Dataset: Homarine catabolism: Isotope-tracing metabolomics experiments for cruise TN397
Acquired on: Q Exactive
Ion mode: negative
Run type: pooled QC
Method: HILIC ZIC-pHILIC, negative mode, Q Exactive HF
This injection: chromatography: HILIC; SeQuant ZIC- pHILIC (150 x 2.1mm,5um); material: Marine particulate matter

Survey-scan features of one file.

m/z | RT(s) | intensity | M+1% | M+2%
162.0303 | 1172 | 6.7e4 | - | -
61.0012 | 1175 | 3.6e5 | - | -
149.0542 | 1175 | 6.6e4 | - | -
88.0394 | 1175 | 4.8e4 | - | -
137.0711 | 1175 | 4.4e4 | - | -
136.9392 | 1176 | 6.9e4 | - | -
121.0591 | 1176 | 5.4e4 | - | -
213.0890 | 1176 | 5.2e4 | - | -
93.0197 | 1176 | 4.5e4 | - | -
232.0843 | 1177 | 4.9e4 | - | -
243.1001 | 1177 | 4.2e4 | - | -
177.0412 | 1178 | 6.1e4 | - | -
87.0440 | 1180 | 2.6e5 | - | -
196.0625 | 1182 | 5.5e4 | - | -
92.0131 | 1183 | 5.0e4 | - | -
173.1039 | 1184 | 2.6e5 | - | -
230.1049 | 1184 | 7.4e4 | - | -
208.9498 | 1184 | 5.2e4 | - | -
61.0103 | 1184 | 5.2e4 | - | -
185.0464 | 1184 | 4.7e4 | - | -
228.0698 | 1184 | 4.6e4 | - | -
207.9529 | 1184 | 4.3e4 | - | -
123.0383 | 1185 | 5.0e4 | - | -
153.0298 | 1185 | 4.8e4 | - | -
80.0242 | 1185 | 4.5e4 | - | -
126.0186 | 1186 | 4.5e4 | - | -
141.0661 | 1187 | 5.9e4 | - | -
214.0802 | 1188 | 7.8e4 | - | -
155.0455 | 1188 | 6.4e4 | - | -
171.1385 | 1188 | 4.9e4 | - | -
217.0728 | 1188 | 4.6e4 | - | -
207.0885 | 1188 | 4.6e4 | - | -
168.0409 | 1190 | 6.1e4 | - | -
131.0817 | 1191 | 6.9e4 | - | -
61.0089 | 1192 | 6.3e4 | - | -
192.9722 | 1192 | 4.3e4 | - | -
66.0166 | 1193 | 5.9e4 | - | -
88.9869 | 1193 | 5.0e4 | - | -
136.0144 | 1193 | 4.2e4 | - | -
61.0360 | 1195 | 9.7e4 | - | -
199.0735 | 1197 | 5.0e4 | - | -
61.0174 | 1198 | 4.3e5 | - | -
107.0369 | 1199 | 8.6e4 | - | -
93.0195 | 1199 | 5.4e4 | - | -
122.0238 | 1199 | 4.5e4 | - | -
207.0885 | 1199 | 4.3e4 | - | -
61.0017 | 1200 | 2.9e5 | - | -
80.0243 | 1200 | 6.0e4 | - | -
61.0430 | 1200 | 5.5e4 | - | -
157.0114 | 1201 | 6.6e4 | - | -
123.0384 | 1201 | 4.7e4 | - | -
137.9397 | 1202 | 1.4e5 | - | -
220.0838 | 1202 | 4.4e4 | - | -
203.0572 | 1203 | 4.6e4 | - | -
228.0699 | 1204 | 4.5e4 | - | -
61.0081 | 1205 | 6.9e4 | - | -
132.0388 | 1205 | 6.8e4 | - | -
255.1002 | 1205 | 4.6e4 | - | -
124.0144 | 1205 | 4.3e4 | - | -
153.0298 | 1206 | 6.0e4 | - | -
155.0356 | 1206 | 5.7e4 | - | -
272.9245 | 1206 | 5.6e4 | - | -
232.0841 | 1206 | 5.0e4 | - | -
61.0270 | 1207 | 8.3e4 | - | -
113.0233 | 1207 | 4.8e4 | - | -
158.0546 | 1207 | 4.3e4 | - | -
81.0447 | 1208 | 5.8e5 | - | -
214.0816 | 1208 | 5.6e4 | - | -
135.0385 | 1208 | 4.3e4 | - | -
61.9982 | 1209 | 1.1e5 | - | -
118.0037 | 1209 | 4.2e4 | - | -
126.0187 | 1211 | 5.5e4 | - | -
61.0269 | 1213 | 8.1e4 | - | -
169.0514 | 1213 | 5.7e4 | - | -
69.0163 | 1213 | 5.1e4 | - | -
134.0715 | 1214 | 1.3e5 | - | -
160.0622 | 1214 | 1.0e5 | - | -
61.0007 | 1215 | 5.4e5 | - | -
61.0095 | 1215 | 7.7e4 | - | -
93.0003 | 1215 | 5.9e4 | - | -
168.0772 | 1215 | 4.7e4 | - | -
192.9721 | 1215 | 4.3e4 | - | -
82.9599 | 1216 | 4.9e4 | - | -
207.9530 | 1216 | 4.7e4 | - | -
171.1384 | 1216 | 4.4e4 | - | -
61.0042 | 1218 | 1.1e5 | - | -
133.0398 | 1219 | 1.8e5 | - | -
165.0409 | 1219 | 6.3e4 | - | -
88.9869 | 1220 | 5.4e4 | - | -
198.0783 | 1223 | 1.3e5 | - | -
107.0370 | 1223 | 8.6e4 | - | -
213.0894 | 1223 | 6.0e4 | - | -
92.0131 | 1223 | 5.6e4 | - | -
99.0553 | 1223 | 5.5e4 | - | -
137.0711 | 1223 | 5.3e4 | - | -
185.0464 | 1223 | 5.3e4 | - | -
211.0738 | 1223 | 5.2e4 | - | -
226.9892 | 1223 | 4.3e4 | - | -
180.9577 | 1224 | 7.9e4 | - | -
115.0054 | 1224 | 5.3e4 | - | -
